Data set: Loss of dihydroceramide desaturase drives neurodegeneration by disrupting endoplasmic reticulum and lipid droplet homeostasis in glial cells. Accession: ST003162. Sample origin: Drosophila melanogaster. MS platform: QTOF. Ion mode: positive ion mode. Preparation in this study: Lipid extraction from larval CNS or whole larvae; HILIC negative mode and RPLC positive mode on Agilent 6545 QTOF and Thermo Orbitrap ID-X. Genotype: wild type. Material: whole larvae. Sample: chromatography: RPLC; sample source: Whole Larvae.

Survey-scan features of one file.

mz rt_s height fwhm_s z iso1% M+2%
1496.064 980 7.4e3 7 1 100 49
777.611 980 5.4e3 7 1 48 -
863.564 980 4.8e3 6 1 59 -
1478.046 980 3.8e3 5 1 86 48
881.594 980 2.7e3 7 - - -
1496.564 980 2.1e3 6 1 67 -
1572.150 981 2.1e3 5 - - -
1530.141 981 1.8e3 5 1 93 76
890.667 981 1.4e3 8 - - -
604.538 981 4.9e3 7 1 32 -
1543.602 981 2.7e3 6 1 67 40
749.534 982 6.1e3 4 1 45 -
1151.314 982 1.9e3 7 2 119 -
1573.125 982 1.8e3 5 - - -
913.686 982 3.8e3 8 1 58 -
1187.360 982 1.4e3 5 2 118 -
795.576 983 6.4e3 7 2 99 -
771.515 983 5.2e3 7 1 47 -
1198.356 983 4.1e3 5 2 164 -
1590.142 983 3.2e3 6 1 115 67
889.663 983 2.1e3 7 - - -
1579.143 983 1.8e3 5 2 183 -
1519.055 983 1.5e3 8 - - -
826.499 983 1.4e3 8 1 69 -
411.770 983 1.3e3 4 - - -
874.554 984 8.7e3 5 1 48 17
832.507 984 2.7e3 6 - - -
865.531 984 2.0e3 5 1 80 -
803.561 984 1.9e3 11 1 60 -
982.530 984 1.5e3 4 - - -
891.543 984 4.1e3 4 1 59 -
942.541 984 3.4e3 4 1 41 -
797.592 984 2.2e3 13 - - -
687.543 984 1.5e3 6 - - -
994.556 985 1.8e3 3 1 55 -
801.548 985 4.3e3 11 - - -
1522.077 985 3.5e3 4 1 110 53
1545.072 985 1.3e3 2 - - -
611.608 986 4.7e3 5 1 49 14
548.444 986 3.8e3 4 - - -
802.556 986 3.6e3 9 - - -
597.593 986 2.8e3 5 1 43 -
85.076 986 1.4e3 4 - - -
1500.097 986 6.3e3 5 1 84 50
1042.899 986 3.3e3 5 - - -
1406.020 986 2.4e3 6 1 80 36
568.540 987 1.4e3 4 - - -
481.425 987 1.5e3 8 - - -
677.582 988 8.4e3 13 1 45 -
311.258 988 3.7e3 7 1 35 -
682.564 988 2.0e3 6 - - -
109.101 988 1.3e3 8 - - -
519.441 988 5.0e3 6 1 53 -
744.555 988 2.5e3 15 1 58 -
403.233 988 2.4e3 25 - - -
1465.511 988 2.3e3 11 - - -
229.217 988 1.7e3 7 - - -
211.205 988 1.7e3 8 - - -
81.069 988 1.4e3 11 - - -
257.212 988 1.3e3 5 - - -
1454.520 989 2.6e3 10 1 75 -
669.622 989 2.4e3 11 1 29 -
280.264 989 1.9e3 28 - - -
425.364 989 1.4e3 16 - - -
419.316 989 4.9e3 27 - - -
516.461 989 3.0e3 8 1 33 -
537.450 989 1.8e3 6 - - -
95.086 989 1.5e3 8 - - -
516.426 990 3.4e3 12 1 43 -
703.538 990 3.0e3 6 - - -
209.190 990 1.9e3 6 - - -
1069.859 990 1.6e3 10 1 81 -
457.461 990 1.6e3 6 - - -
1462.080 990 1.4e3 7 1 104 59
668.618 990 4.5e3 11 - - -
201.103 990 2.1e3 44 - - -
391.284 990 2.0e3 26 - - -
504.477 990 1.4e3 9 - - -
792.575 991 7.9e3 6 1 51 -
810.600 991 7.7e3 7 1 48 19
776.556 991 1.6e3 4 - - -
601.405 991 3.3e3 7 1 50 -
598.540 991 2.9e3 8 1 40 -
325.238 991 2.2e3 4 - - -
798.600 991 2.1e3 7 - - -
303.253 991 1.7e3 6 - - -
420.321 991 1.6e3 27 - - -
570.508 991 1.5e3 9 - - -
488.394 991 1.4e3 14 - - -
540.535 992 4.3e3 29 - - -
577.424 992 3.4e3 8 1 31 25
572.471 992 3.0e3 7 - - -
573.413 992 3.3e3 6 1 43 -
584.525 992 2.7e3 8 1 38 -
589.387 992 1.6e3 5 1 36 55
123.086 992 1.5e3 12 - - -
798.532 992 1.5e3 7 - - -
149.023 992 1.4e3 25 - - -
574.480 993 7.3e3 5 - - -
664.624 993 6.6e3 18 1 50 -
678.507 993 1.4e3 13 1 48 -
914.467 993 2.1e3 15 - - -
541.538 993 1.7e3 27 - - -
762.493 994 2.5e3 12 - - -
1466.014 994 2.3e3 11 - - -
1466.514 995 1.4e3 12 - - -
735.497 995 1.4e3 12 2 65 -
1118.245 995 1.3e3 6 2 135 -
1476.002 996 4.0e3 12 1 115 48
1497.984 996 2.5e3 6 1 88 38
776.461 996 2.3e3 14 1 49 -
276.196 996 1.5e3 13 - - -
800.475 996 1.5e3 14 - - -
806.481 996 1.4e3 13 1 69 -
1476.504 996 2.0e3 7 2 232 -
761.490 997 8.7e3 11 - - -
822.456 997 1.6e3 10 1 55 -
504.353 997 1.6e3 34 - - -
896.461 997 1.5e3 9 1 60 -
828.474 998 3.7e3 9 1 45 -
610.483 998 3.4e3 5 1 48 -
296.259 998 2.3e3 25 - - -
1031.846 998 1.5e3 6 1 84 -
845.462 999 1.8e3 8 1 41 -
614.536 999 2.5e3 14 - - -
481.425 1000 3.9e3 7 1 41 -
550.410 1000 2.9e3 5 - - -
1057.861 1000 2.2e3 4 1 76 32
558.483 1000 1.9e3 7 - - -
123.085 1000 1.5e3 7 - - -
537.392 1000 9.3e3 5 1 39 15
628.550 1000 3.3e3 13 1 47 -
1019.845 1000 2.7e3 4 1 69 28
862.554 1000 1.4e3 6 - - -
311.258 1001 4.9e3 8 1 28 -
810.538 1001 4.3e3 11 1 49 24
271.227 1001 1.8e3 7 - - -
537.449 1001 1.5e3 7 - - -
1458.051 1002 1.4e3 5 1 88 -
355.285 1002 2.3e3 13 - - -
848.474 1003 1.8e3 10 - - -
704.522 1003 7.4e3 10 1 47 15
802.476 1003 2.5e3 9 1 55 -
1517.039 1003 1.6e3 5 2 170 -
1484.067 1004 9.8e3 4 1 93 48
601.519 1004 9.2e3 6 1 41 -
724.572 1004 3.9e3 6 1 41 -
1528.534 1004 2.3e3 5 2 213 -
829.642 1004 8.9e3 6 1 59 -
1506.049 1004 8.5e3 4 1 115 45
556.459 1004 4.5e3 4 1 47 -
718.572 1004 3.1e3 5 1 61 -
1506.550 1004 2.8e3 4 1 68 24
800.591 1004 2.7e3 8 1 58 -
940.483 1005 1.8e3 8 1 46 -
811.533 1005 1.7e3 5 - - -
826.491 1005 1.4e3 8 1 53 -
1528.031 1005 4.6e3 6 1 109 49
1550.012 1005 2.4e3 6 1 115 46
815.626 1005 1.5e3 7 - - -
780.633 1007 1.7e3 7 1 57 -
832.496 1007 1.4e3 10 1 63 36
854.490 1007 3.4e3 10 1 49 -
871.478 1007 1.5e3 11 1 73 -
506.420 1007 1.5e3 27 - - -
922.476 1008 1.7e3 11 - - -
844.461 1008 1.4e3 10 - - -
1235.843 1009 1.7e3 4 1 81 -
1221.829 1009 1.5e3 4 1 80 -
1199.773 1009 3.1e3 5 1 80 37
1194.817 1010 4.8e3 6 1 73 34
1215.747 1010 5.4e3 5 1 77 41
266.244 1010 1.6e3 16 - - -
160.181 1011 1.8e3 21 - - -
318.243 1011 1.5e3 17 - - -
164.922 1011 1.5e3 15 - - -
534.485 1011 1.4e3 8 - - -
924.269 1012 6.0e3 5 1 83 67
113.082 1012 2.4e3 18 - - -
240.228 1012 1.4e3 15 - - -
512.503 1012 1.5e3 7 1 43 -
85.051 1013 3.1e3 18 - - -
765.570 1013 1.7e3 8 - - -
239.225 1013 6.8e3 15 - - -
225.210 1013 3.3e3 16 - - -
425.215 1013 1.8e3 17 - - -
90.977 1013 1.8e3 13 - - -
317.241 1014 3.7e3 17 - - -
798.600 1014 4.3e3 10 1 56 -
543.481 1014 1.3e3 23 - - -
652.623 1015 2.5e3 10 - - -
748.486 1015 1.9e3 7 1 73 -
140.143 1015 1.4e3 19 - - -
564.411 1015 2.2e3 14 - - -
227.206 1016 1.5e3 16 - - -
726.504 1016 4.2e3 7 1 49 -
614.535 1016 4.1e3 6 1 42 -
220.935 1016 2.0e3 16 - - -
751.538 1017 1.4e3 7 - - -
563.408 1017 5.5e3 13 - - -
542.478 1017 3.1e3 18 - - -
600.520 1017 2.3e3 7 - - -
288.922 1017 1.5e3 16 - - -
653.627 1017 1.4e3 11 - - -
628.551 1018 5.6e3 6 1 51 -
709.525 1018 3.6e3 7 1 65 -
744.572 1018 2.7e3 3 - - -
355.242 1018 1.6e3 17 - - -
687.544 1019 9.9e3 6 1 43 12
369.257 1019 1.8e3 17 - - -
80.948 1019 1.6e3 5 - - -
441.298 1019 2.2e3 17 - - -
226.952 1019 1.7e3 15 - - -
123.090 1020 2.3e3 20 - - -
303.226 1020 1.6e3 16 - - -
241.222 1020 2.5e3 15 - - -
744.585 1020 2.5e3 6 - - -
110.009 1020 1.3e3 68 - - -
363.232 1021 1.6e3 16 - - -
627.438 1021 9.2e3 5 1 41 21
774.503 1021 1.4e3 6 - - -
606.509 1022 6.6e3 6 1 41 -
88.088 1022 3.6e3 38 - - -
558.485 1022 2.7e3 5 1 38 -
573.449 1022 1.5e3 6 - - -
777.549 1023 8.7e3 5 1 54 -
752.521 1023 3.8e3 6 1 55 -
793.524 1023 2.2e3 5 1 52 -
970.555 1024 2.8e3 10 1 57 -
705.548 1024 1.6e3 4 1 52 -
819.640 1024 9.8e3 9 1 31 -
964.532 1024 2.0e3 10 - - -
890.688 1025 2.6e3 9 1 45 -
919.544 1025 4.7e3 10 1 33 -
883.518 1025 2.7e3 10 - - -
770.604 1025 2.4e3 6 - - -
935.525 1025 1.5e3 11 - - -
980.511 1026 2.4e3 10 1 59 -
934.521 1026 1.6e3 16 - - -
791.558 1026 1.4e3 7 2 77 -
785.581 1026 1.0e4 10 - - -
801.546 1026 4.1e3 8 1 33 -
779.557 1026 2.8e3 8 2 82 -
843.529 1026 2.2e3 9 - - -
881.539 1026 2.1e3 8 2 57 -
399.771 1026 2.0e3 8 - - -
804.621 1026 1.7e3 9 1 59 -
847.546 1026 1.5e3 7 - - -
896.546 1026 1.5e3 12 1 74 -
1542.645 1027 5.6e3 5 2 250 -
844.536 1027 2.8e3 8 1 71 33
1151.363 1027 2.8e3 5 2 144 -
1196.350 1027 2.6e3 6 2 154 -
958.530 1027 2.6e3 8 1 59 -
1531.146 1027 2.2e3 5 2 197 -
813.554 1027 1.8e3 5 2 94 -
1230.341 1027 1.8e3 7 2 159 -
184.073 1027 1.7e3 7 - - -
1222.329 1027 1.5e3 5 2 86 -
839.557 1027 1.4e3 6 - - -
1610.129 1027 1.3e3 5 2 98 -
1185.353 1027 2.2e3 5 2 164 -
1191.335 1027 2.1e3 5 2 123 -
969.502 1027 1.4e3 9 - - -
852.560 1028 4.8e3 10 - - -
773.081 1028 3.0e3 6 - - -
902.518 1028 3.0e3 9 1 55 27
1204.844 1028 2.0e3 5 2 114 -
828.559 1028 1.9e3 11 - - -
912.525 1028 1.9e3 10 - - -
665.583 1028 1.9e3 12 1 55 -
880.536 1028 2.5e3 8 - - -
790.556 1028 2.3e3 7 2 85 -
965.534 1028 1.4e3 9 - - -
889.686 1029 5.1e3 9 - - -
605.550 1029 1.5e3 8 1 59 -
913.529 1029 1.5e3 9 - - -
1318.061 1030 1.9e3 5 1 94 46
884.527 1030 1.5e3 10 - - -
853.556 1030 1.3e3 9 - - -
869.546 1030 2.4e3 17 - - -
986.530 1030 2.2e3 11 - - -
548.436 1030 1.3e3 5 - - -
574.460 1031 3.7e3 5 1 57 -
575.430 1031 3.6e3 6 - - -
1175.362 1031 3.0e3 5 2 143 -
623.608 1031 2.8e3 5 1 45 -
637.623 1031 4.5e3 5 - - -
591.402 1031 2.1e3 6 1 45 -
580.540 1031 1.7e3 4 - - -
500.482 1031 1.5e3 7 1 38 -
123.087 1031 1.3e3 5 - - -
519.496 1032 9.3e3 6 1 19 -
1546.172 1032 1.9e3 8 1 97 50
785.084 1032 3.5e3 5 1 25 -
1568.158 1032 2.1e3 5 1 100 69
654.566 1032 1.7e3 7 1 55 -
1188.372 1033 4.5e3 5 2 122 -
909.533 1033 2.3e3 8 1 53 -
1581.668 1033 1.3e3 5 2 123 -
799.095 1034 1.4e3 6 - - -
945.560 1034 4.7e3 9 1 33 -
906.550 1034 2.1e3 8 - - -
984.544 1034 1.8e3 7 - - -
938.539 1034 1.8e3 9 1 73 -
995.517 1034 1.4e3 9 - - -
866.541 1035 9.8e3 8 - - -
1594.174 1035 5.0e3 4 1 110 54
915.701 1035 4.9e3 8 1 60 18
1594.677 1035 1.9e3 4 2 280 -
817.071 1035 1.7e3 5 - - -
748.583 1035 7.4e3 8 1 50 16
797.591 1035 6.9e3 5 2 97 -
1201.380 1035 6.9e3 5 2 157 -
1572.190 1035 4.9e3 5 1 94 50
870.551 1035 2.4e3 8 1 68 -
1006.526 1035 2.0e3 9 1 68 -
929.536 1035 1.5e3 9 1 48 -
960.530 1035 1.4e3 11 1 95 -
1235.370 1035 1.4e3 4 2 114 -
830.637 1035 1.4e3 7 1 58 -
922.559 1035 1.3e3 9 1 60 -
944.557 1036 8.5e3 9 - - -
892.543 1036 2.7e3 7 - - -
996.568 1036 2.4e3 9 1 61 -
854.574 1036 1.7e3 8 - - -
806.075 1036 1.6e3 4 - - -
632.524 1036 2.0e3 6 1 51 -
700.529 1036 1.6e3 6 1 63 -
928.534 1037 3.0e3 7 - - -
907.553 1037 2.1e3 7 - - -
990.547 1037 2.0e3 8 - - -
770.569 1037 1.4e3 10 - - -
495.441 1037 8.9e3 6 1 40 9
1012.543 1037 1.8e3 9 1 63 -
285.243 1038 7.2e3 6 1 23 -
513.450 1038 1.6e3 6 1 45 -
798.601 1038 6.1e3 7 1 42 -
596.489 1038 3.4e3 8 - - -
614.571 1038 2.8e3 5 1 35 -
637.479 1038 1.8e3 7 1 53 -
603.422 1039 2.6e3 5 1 36 -
819.539 1039 2.6e3 6 1 42 25
601.444 1040 2.5e3 8 1 46 -
318.242 1040 1.4e3 9 - - -
692.521 1040 1.5e3 6 - - -
220.935 1040 1.4e3 8 - - -
441.298 1041 1.8e3 10 - - -
654.567 1041 3.8e3 7 1 52 -
790.560 1042 6.7e3 6 1 52 20
239.225 1042 5.6e3 8 1 19 39
303.226 1042 1.5e3 9 - - -
591.402 1042 8.5e3 5 1 40 16
812.548 1042 2.3e3 14 1 48 -
226.952 1042 1.4e3 8 - - -
225.210 1043 3.0e3 6 - - -
629.396 1043 2.5e3 6 1 53 26
425.215 1043 1.6e3 10 - - -
613.422 1043 3.3e3 5 1 53 -
317.241 1043 3.2e3 7 - - -
1073.893 1043 1.4e3 3 1 54 -
640.551 1044 2.2e3 5 1 43 -
490.338 1045 1.5e3 61 - - -
608.468 1046 4.0e3 7 1 52 -
816.577 1046 2.1e3 8 1 41 -
626.575 1046 1.9e3 6 - - -
898.476 1046 1.9e3 9 - - -
777.549 1046 1.4e3 9 - - -
629.435 1046 1.7e3 6 1 46 -
114.091 1046 1.4e3 21 - - -
996.575 1046 1.3e3 4 - - -
796.582 1047 9.6e3 9 1 46 -
763.506 1047 7.5e3 9 - - -
640.587 1047 6.9e3 6 1 45 12
1099.909 1047 6.4e3 5 1 80 33
834.599 1047 2.6e3 8 1 43 -
778.475 1047 2.3e3 9 - - -
285.243 1047 7.8e3 5 1 21 -
539.467 1047 3.6e3 5 1 42 -
830.490 1047 3.2e3 9 1 51 -
802.491 1047 2.0e3 8 - - -
808.496 1047 1.4e3 8 - - -
516.426 1048 2.1e3 18 - - -
612.555 1048 2.1e3 6 - - -
763.588 1049 2.2e3 7 - - -
1503.019 1049 2.1e3 7 - - -
715.576 1049 1.7e3 5 1 68 -
1480.032 1049 5.1e3 6 1 119 48
1458.551 1049 3.0e3 5 1 61 -
1480.534 1049 2.5e3 5 2 241 -
1469.042 1049 1.9e3 5 2 171 -
1121.269 1049 1.8e3 6 2 127 -
824.473 1049 1.6e3 9 1 70 -
696.650 1050 3.4e3 9 1 51 20
791.626 1050 2.3e3 6 1 57 -
737.515 1050 1.4e3 6 2 100 -
1491.525 1050 1.8e3 6 2 98 -
786.514 1050 1.8e3 5 1 62 -
651.567 1050 1.7e3 14 1 48 -
1488.520 1050 1.3e3 5 1 55 -
